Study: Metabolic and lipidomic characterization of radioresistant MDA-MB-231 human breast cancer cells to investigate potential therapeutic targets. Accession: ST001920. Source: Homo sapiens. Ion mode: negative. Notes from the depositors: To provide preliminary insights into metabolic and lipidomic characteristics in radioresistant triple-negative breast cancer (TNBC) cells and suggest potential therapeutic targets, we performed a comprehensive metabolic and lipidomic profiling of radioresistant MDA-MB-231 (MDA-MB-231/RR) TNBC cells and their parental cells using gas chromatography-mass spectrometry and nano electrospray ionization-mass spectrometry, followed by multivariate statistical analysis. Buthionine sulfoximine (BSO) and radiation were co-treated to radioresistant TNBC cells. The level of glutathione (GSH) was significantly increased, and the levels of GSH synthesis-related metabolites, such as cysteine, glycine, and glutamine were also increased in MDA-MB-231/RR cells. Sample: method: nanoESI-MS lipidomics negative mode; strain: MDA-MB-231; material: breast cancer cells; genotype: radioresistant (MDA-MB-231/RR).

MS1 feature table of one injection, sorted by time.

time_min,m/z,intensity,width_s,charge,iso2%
0.35,633.0,3.8e3,11,-,-
0.35,750.4,3.7e3,2,-,-
0.35,593.2,3.6e3,6,-,-
0.35,1014.7,3.5e3,3,-,-
0.35,1039.4,3.3e3,2,-,-
0.35,540.3,3.2e3,3,-,-
0.35,746.5,2.7e3,6,-,-
0.35,596.2,6.8e3,4,-,-
0.35,783.4,3.9e3,3,-,-
0.35,617.1,3.7e3,7,-,-
0.35,1062.0,3.0e3,3,-,-
0.35,865.5,2.7e3,8,1,-
0.35,759.8,6.6e3,5,-,-
0.35,785.1,5.0e3,2,-,-
0.35,719.5,4.2e3,7,1,-
0.35,774.5,4.1e3,7,-,-
0.35,610.8,6.9e3,14,-,-
0.35,887.6,6.6e3,5,-,-
0.35,511.1,4.8e3,9,-,-
0.35,538.7,4.3e3,1,-,-
0.35,1065.4,3.7e3,9,-,-
0.35,533.8,3.5e3,1,-,-
0.35,588.5,3.4e3,3,-,-
0.35,1064.6,3.4e3,2,-,-
0.35,783.4,3.4e3,7,-,-
0.35,1038.8,3.2e3,8,-,-
0.35,640.4,2.9e3,1,-,-
0.35,773.4,2.7e3,2,-,-
0.36,863.6,5.1e3,7,-,-
0.36,614.0,4.8e3,8,-,-
0.36,750.6,4.2e3,7,-,-
0.36,832.4,4.0e3,5,-,-
0.36,556.5,3.6e3,3,-,-
0.36,719.7,3.5e3,1,-,-
0.36,1062.7,3.4e3,8,-,-
0.36,833.2,3.4e3,9,-,-
0.36,745.6,2.8e3,8,-,-
0.36,806.9,5.2e3,4,-,-
0.36,597.9,4.6e3,5,-,-
0.36,540.2,4.0e3,11,-,-
0.36,581.2,3.7e3,9,-,-
0.36,844.4,3.4e3,6,-,-
0.36,549.1,3.3e3,8,-,-
0.36,748.6,6.0e3,6,-,-
0.36,590.2,5.5e3,12,-,-
0.36,834.4,3.9e3,9,-,-
0.36,1063.2,3.5e3,3,-,-
0.36,809.7,3.4e3,2,-,-
0.36,632.6,4.5e3,14,-,-
0.36,836.6,3.8e3,6,-,-
0.36,816.4,2.9e3,5,-,-
0.36,508.6,2.9e3,3,-,-
0.36,621.9,2.7e3,9,-,-
0.37,887.6,5.8e3,5,-,-
0.37,566.9,5.7e3,5,-,-
0.37,595.5,4.3e3,1,-,-
0.37,597.5,3.9e3,10,-,-
0.37,656.0,3.3e3,4,-,-
0.37,1055.7,3.2e3,10,-,-
0.37,1038.4,3.1e3,5,-,-
0.37,625.5,3.0e3,2,-,-
0.37,1042.5,2.9e3,13,-,-
0.37,608.8,6.9e3,3,-,-
0.37,610.4,6.5e3,2,-,-
0.37,539.0,6.3e3,7,-,-
0.37,560.1,5.0e3,4,-,-
0.37,580.1,4.7e3,11,-,-
0.37,790.6,4.7e3,3,-,-
0.37,766.6,4.3e3,8,1,-
0.37,640.0,4.2e3,10,-,-
0.37,749.6,3.4e3,3,-,-
0.37,808.6,5.7e3,10,-,-
0.37,1086.5,2.9e3,6,-,-
0.37,861.8,2.8e3,1,-,-
0.37,567.3,4.8e3,5,-,-
0.37,618.0,3.6e3,5,-,-
0.37,773.5,3.2e3,6,-,-
0.38,633.3,3.2e3,3,-,-
0.38,820.5,3.0e3,3,-,-
0.38,1031.6,2.8e3,6,-,-
0.38,589.5,2.7e3,3,-,-
0.38,567.9,5.3e3,3,-,-
0.38,616.5,5.0e3,2,-,-
0.38,611.7,4.6e3,3,-,-
0.38,831.4,3.6e3,8,-,-
0.38,745.6,3.2e3,6,-,-
0.38,640.4,2.9e3,1,-,-
0.38,762.0,3.7e3,3,-,-
0.38,636.0,2.9e3,9,-,-
0.38,538.0,5.8e3,9,-,-
0.38,559.6,5.1e3,7,-,-
0.38,1067.4,4.1e3,6,-,-
0.38,591.1,3.3e3,4,-,-
0.38,634.3,3.0e3,3,-,-
0.38,820.4,2.7e3,3,-,-
0.38,1060.8,2.7e3,9,-,-
0.38,596.1,6.9e3,4,1,-
0.38,509.0,5.1e3,9,-,-
0.38,758.2,4.7e3,8,-,-
0.38,775.6,4.6e3,8,-,-
0.38,861.6,4.6e3,2,-,-
0.38,805.6,4.0e3,9,-,-
0.38,623.9,3.7e3,7,-,-
0.38,1041.5,3.1e3,10,-,-
0.39,595.5,4.2e3,2,-,-
0.39,576.4,3.7e3,2,-,-
0.39,590.7,3.4e3,4,-,-
0.39,553.1,2.9e3,7,-,-
0.39,750.9,2.7e3,3,-,-
0.39,558.7,6.0e3,6,-,-
0.39,789.9,5.0e3,1,-,-
0.39,550.1,4.8e3,13,-,-
0.39,600.0,4.0e3,14,-,-
0.39,721.5,3.8e3,9,-,-
0.39,1014.5,2.9e3,7,-,-
0.39,1037.5,2.7e3,4,-,-
0.39,1041.8,2.7e3,2,-,-
0.39,626.1,3.7e3,5,1,-
0.39,642.0,3.5e3,11,-,-
0.39,641.3,3.0e3,2,-,-
0.39,861.8,2.7e3,2,-,-
0.39,759.4,5.4e3,1,-,-
0.39,600.4,3.4e3,1,-,-
0.39,774.9,2.8e3,1,-,-
0.39,1012.1,2.7e3,2,1,-
0.39,885.3,6.9e3,1,-,-
0.40,607.8,5.5e3,1,-,-
0.40,864.5,4.2e3,4,-,-
0.40,539.4,4.0e3,1,-,-
0.40,844.4,3.4e3,8,-,-
0.40,693.6,3.3e3,1,-,-
0.40,831.0,3.2e3,9,-,-
0.40,1039.5,2.8e3,4,-,-
0.40,718.6,6.4e3,9,-,-
0.40,534.2,3.5e3,5,-,-
0.40,809.5,3.2e3,1,-,-
0.40,748.6,6.1e3,4,1,-
0.40,790.1,4.9e3,2,-,-
0.40,809.8,4.4e3,21,-,-
0.40,863.8,4.1e3,3,-,-
0.40,722.6,3.7e3,9,-,-
0.40,863.3,3.8e3,2,-,-
0.40,764.5,3.4e3,9,-,-
0.41,612.2,6.4e3,13,-,-
0.41,593.3,4.8e3,7,-,-
0.41,632.0,4.6e3,8,-,-
0.41,633.3,3.6e3,1,-,-
0.41,597.6,3.6e3,5,-,-
0.41,835.0,3.4e3,3,-,-
0.41,888.6,3.3e3,8,-,-
0.41,1012.5,3.3e3,4,1,-
0.41,776.7,3.0e3,2,1,-
0.41,533.0,2.9e3,5,-,-
0.41,510.1,2.8e3,3,-,-
0.41,773.6,2.7e3,9,-,-
0.41,1042.7,3.5e3,3,-,-
0.41,791.4,3.4e3,5,-,-
0.41,591.4,3.2e3,2,-,-
0.41,600.8,2.9e3,6,-,-
0.41,1064.4,3.7e3,29,-,-
0.41,1064.2,3.5e3,1,-,-
0.41,1039.8,3.3e3,8,-,-
0.41,837.7,3.3e3,5,1,-
0.41,758.5,3.2e3,1,-,-
0.41,804.5,3.1e3,13,-,-
0.41,1063.9,2.9e3,6,-,-
0.41,595.7,5.7e3,1,-,-
0.41,887.6,5.7e3,3,-,-
0.41,552.1,4.3e3,9,-,-
0.41,792.5,3.4e3,7,-,-
0.41,805.2,3.2e3,3,-,-
0.41,510.2,3.2e3,9,-,-
0.41,638.2,2.8e3,4,-,-
0.41,774.2,2.8e3,2,-,-
0.41,567.1,5.6e3,6,-,-
0.41,615.3,3.9e3,1,-,-
0.41,766.5,3.7e3,4,-,-
0.41,600.6,3.4e3,7,-,-
0.41,861.8,3.0e3,1,-,-
0.41,1058.4,2.9e3,10,-,-
0.42,608.6,6.5e3,5,-,-
0.42,578.3,5.9e3,2,-,-
0.42,535.7,5.7e3,5,-,-
0.42,559.2,5.4e3,2,-,-
0.42,561.8,5.8e3,1,-,-
0.42,835.7,4.9e3,2,-,-
0.42,807.0,4.7e3,2,-,-
0.42,759.0,3.9e3,6,-,-
0.42,722.5,3.5e3,7,-,-
0.42,636.0,3.0e3,1,-,-
0.42,744.5,2.9e3,5,-,-
0.42,604.7,2.8e3,3,-,-
0.42,560.9,6.7e3,6,-,-
0.42,819.4,4.5e3,5,-,-
0.42,888.5,3.7e3,7,1,-
0.42,536.0,6.7e3,6,-,-
0.42,614.1,5.1e3,9,-,-
0.42,759.4,5.0e3,2,-,-
0.42,834.5,4.0e3,8,-,-
0.42,630.6,3.6e3,13,-,-
